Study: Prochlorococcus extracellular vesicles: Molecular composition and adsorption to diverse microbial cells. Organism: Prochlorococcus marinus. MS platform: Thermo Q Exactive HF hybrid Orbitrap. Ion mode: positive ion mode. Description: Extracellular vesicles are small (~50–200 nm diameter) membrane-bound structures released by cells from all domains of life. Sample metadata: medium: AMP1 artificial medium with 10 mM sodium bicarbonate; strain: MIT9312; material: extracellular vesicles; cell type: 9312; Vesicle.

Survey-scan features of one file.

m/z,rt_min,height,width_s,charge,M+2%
588.457,3.99,6.4e4,153,-,-
304.285,3.99,4.6e4,243,-,-
160.097,3.99,4.0e4,69,-,-
223.977,4.04,1.0e5,267,-,-
309.131,4.04,4.5e4,47,-,-
284.331,4.04,4.2e4,20,-,-
264.145,4.06,4.2e4,50,-,-
277.095,4.06,4.0e4,24,-,-
120.081,4.07,4.1e4,55,-,-
124.041,4.09,4.8e4,21,-,-
724.506,4.09,4.1e4,65,-,-
116.071,4.10,8.7e4,29,-,-
530.143,4.14,4.6e4,170,-,-
127.062,4.15,3.7e5,101,-,-
293.896,4.15,6.5e4,16,-,-
285.030,4.15,6.3e4,313,-,-
277.922,4.17,1.6e5,16,-,-
209.052,4.18,3.3e5,14,-,-
174.113,4.18,4.4e4,43,-,-
335.029,4.18,4.2e4,22,-,-
225.030,4.20,1.1e5,13,-,-
141.547,4.20,6.4e4,16,-,-
211.050,4.20,5.4e4,14,-,-
208.918,4.20,5.2e4,17,-,-
190.020,4.20,4.3e4,15,-,-
362.900,4.22,1.1e5,15,-,-
573.988,4.22,4.7e4,14,-,-
139.915,4.22,4.0e4,20,-,-
107.967,4.23,5.1e5,18,-,-
192.945,4.23,1.7e5,18,-,-
168.025,4.23,8.0e4,15,-,-
378.873,4.23,6.4e4,13,-,-
447.877,4.23,5.6e4,15,-,-
402.212,4.23,4.4e4,24,-,-
365.207,4.23,4.1e4,52,-,-
148.993,4.25,3.3e5,19,-,-
123.941,4.25,1.3e5,16,-,-
228.058,4.25,4.3e4,12,-,-
319.055,4.28,2.5e5,29,-,-
404.032,4.28,1.7e5,21,-,-
489.010,4.28,9.9e4,17,-,-
260.186,4.28,7.1e4,13,-,-
210.053,4.28,4.6e4,11,-,-
263.248,4.30,4.8e4,31,-,-
199.157,4.31,1.2e5,6,-,-
200.165,4.33,1.2e5,6,-,-
339.345,4.33,6.6e4,244,-,-
390.348,4.33,5.8e4,12,-,-
407.375,4.35,9.9e4,11,-,-
238.167,4.35,9.6e4,7,-,-
227.175,4.35,4.5e4,10,-,-
186.222,4.36,1.7e5,84,-,-
181.127,4.36,1.2e5,6,-,-
251.212,4.36,8.5e4,7,-,-
160.133,4.36,7.7e4,70,-,-
315.301,4.36,6.7e4,7,-,-
383.218,4.36,4.0e4,62,-,-
164.101,4.36,3.9e4,7,-,-
241.227,4.38,9.4e4,8,-,-
352.201,4.38,5.3e4,121,-,-
476.265,4.38,4.3e4,19,-,-
262.201,4.41,2.2e5,10,1,-
209.102,4.41,1.3e5,29,-,-
226.128,4.41,6.4e4,26,-,-
188.201,4.41,5.7e4,7,-,-
206.139,4.41,5.0e4,25,-,-
204.124,4.43,4.0e4,79,-,-
140.682,4.46,6.6e4,14,-,-
146.081,4.46,4.1e4,65,-,-
231.084,4.47,1.3e5,27,-,-
244.002,4.47,3.9e4,11,-,-
192.123,4.51,7.1e4,33,-,-
124.041,4.51,5.1e4,15,-,-
89.080,4.56,6.5e4,24,-,-
181.102,4.56,6.2e4,27,-,-
117.103,4.57,6.2e4,11,-,-
124.040,4.60,4.5e4,25,-,-
482.405,4.64,4.7e4,254,-,-
142.061,4.67,4.1e4,81,-,-
496.421,4.68,4.2e4,59,-,-
190.957,4.72,4.7e4,244,-,-
283.166,4.80,3.1e5,39,-,-
256.059,4.80,5.3e4,153,-,-
392.292,4.80,5.2e4,44,-,-
350.327,4.80,4.7e4,204,-,-
135.097,4.80,3.9e4,27,-,-
452.395,4.81,8.0e4,187,-,-
443.334,4.81,5.2e4,194,-,-
399.308,4.81,5.0e4,183,-,-
265.264,4.81,3.9e4,80,-,-
141.202,4.83,4.0e4,6,-,-
169.108,4.84,4.4e4,35,-,-
144.102,4.86,1.2e5,64,-,-
408.368,4.86,6.2e4,165,-,-
180.079,4.96,5.8e4,18,-,-
375.049,4.96,4.2e4,43,-,-
120.102,4.97,1.3e5,12,-,-
394.353,4.97,1.0e5,230,-,-
565.325,4.97,5.6e4,40,-,-
159.113,4.97,3.9e4,111,-,-
283.668,4.99,8.9e4,38,-,-
124.041,5.00,5.3e4,34,-,-
452.147,5.02,2.0e5,148,-,-
245.201,5.02,1.3e5,495,-,-
454.102,5.02,4.3e4,11,-,-
224.176,5.02,4.3e4,68,-,-
494.042,5.02,4.1e4,82,-,-
531.201,5.05,3.1e5,37,1,-
382.149,5.05,5.5e4,25,-,-
259.255,5.05,4.3e4,35,-,-
183.143,5.07,6.4e4,153,-,-
555.318,5.07,5.5e4,64,-,-
194.128,5.07,4.0e4,68,-,-
104.107,5.08,8.3e4,28,-,-
112.062,5.08,8.0e4,17,-,-
168.102,5.08,7.7e4,28,-,-
187.127,5.08,4.3e4,12,-,-
449.147,5.10,2.2e5,39,-,-
138.092,5.10,4.1e4,90,-,-
209.127,5.10,3.9e4,48,-,-
438.379,5.15,9.1e4,224,-,-
385.158,5.15,4.0e4,24,-,-
405.135,5.16,1.3e5,27,-,-
94.930,5.16,5.0e4,119,-,-
207.124,5.16,3.9e4,42,-,-
334.022,5.20,4.7e4,201,-,-
124.041,5.21,4.7e4,22,-,-
313.044,5.28,4.2e4,133,-,-
216.159,5.29,1.2e5,27,-,-
181.097,5.29,5.4e4,42,-,-
146.081,5.34,1.0e5,25,-,-
142.123,5.39,6.8e4,16,-,-
136.062,5.41,2.0e5,24,-,-
124.041,5.54,4.8e4,26,-,-
232.154,5.64,2.1e5,50,-,-
244.002,5.65,5.4e4,6,-,-
202.975,5.65,5.2e4,12,-,-
266.007,5.65,4.7e4,233,-,-
102.034,5.69,3.9e4,23,-,-
213.196,5.70,6.7e4,24,-,-
124.041,5.70,5.2e4,11,-,-
492.324,5.73,4.6e4,224,-,-
143.120,5.75,1.1e5,31,-,-
506.040,5.75,4.2e4,94,-,-
180.138,5.80,5.9e4,139,-,-
167.079,5.80,5.8e4,88,-,-
96.922,5.80,5.1e4,141,-,-
326.900,5.80,5.0e4,93,-,-
457.350,5.80,4.9e4,100,-,-
390.277,5.80,4.0e4,7,-,-
124.040,5.81,4.5e4,33,-,-
106.066,5.81,4.3e4,17,-,-
432.238,5.85,6.3e4,316,-,-
174.149,5.85,4.1e4,23,-,-
680.480,5.85,4.0e4,62,-,-
142.061,5.85,4.0e4,47,-,-
216.086,5.86,4.3e4,25,-,-
234.151,5.91,4.1e4,21,-,-
175.140,5.91,4.0e4,13,-,-
127.125,5.93,4.1e4,15,-,-
227.139,5.97,4.3e4,106,-,-
232.119,5.97,4.0e4,10,-,-
174.137,5.99,3.3e5,26,-,-
128.131,5.99,1.7e5,24,-,-
82.053,5.99,4.0e4,12,-,-
142.119,6.01,1.7e5,7,-,-
216.123,6.01,1.1e5,34,-,-
187.058,6.01,6.6e4,36,-,-
120.081,6.01,4.0e4,117,-,-
116.107,6.02,3.2e5,17,-,-
452.147,6.02,1.7e5,144,-,-
336.326,6.02,8.2e4,275,-,-
199.108,6.02,6.0e4,128,-,-
169.072,6.04,6.7e4,233,-,-
188.958,6.04,5.2e4,249,-,-
172.153,6.04,3.9e4,23,-,-
98.097,6.05,3.6e5,16,-,-
237.233,6.07,7.5e4,329,-,-
201.160,6.10,6.7e4,88,-,-
227.184,6.10,4.3e4,37,-,-
353.936,6.12,3.5e5,236,-,-
234.918,6.12,1.4e5,101,-,-
172.976,6.12,8.7e4,15,-,-
281.163,6.12,8.4e4,152,-,-
406.343,6.12,7.2e4,301,-,-
290.884,6.12,6.2e4,120,-,-
310.926,6.12,6.0e4,62,-,-
399.251,6.12,4.6e4,178,-,-
406.203,6.12,4.5e4,174,-,-
205.109,6.12,4.2e4,111,-,-
279.019,6.12,4.1e4,65,-,-
228.196,6.15,9.8e4,323,-,-
244.191,6.15,7.0e4,306,-,-
209.165,6.15,6.1e4,292,-,-
124.041,6.15,5.4e4,32,-,-
332.186,6.15,4.9e4,235,-,-
680.480,6.17,3.9e4,24,-,-
195.186,6.21,6.8e4,469,-,-
187.127,6.25,3.9e4,41,-,-
555.318,6.26,5.3e4,90,-,-
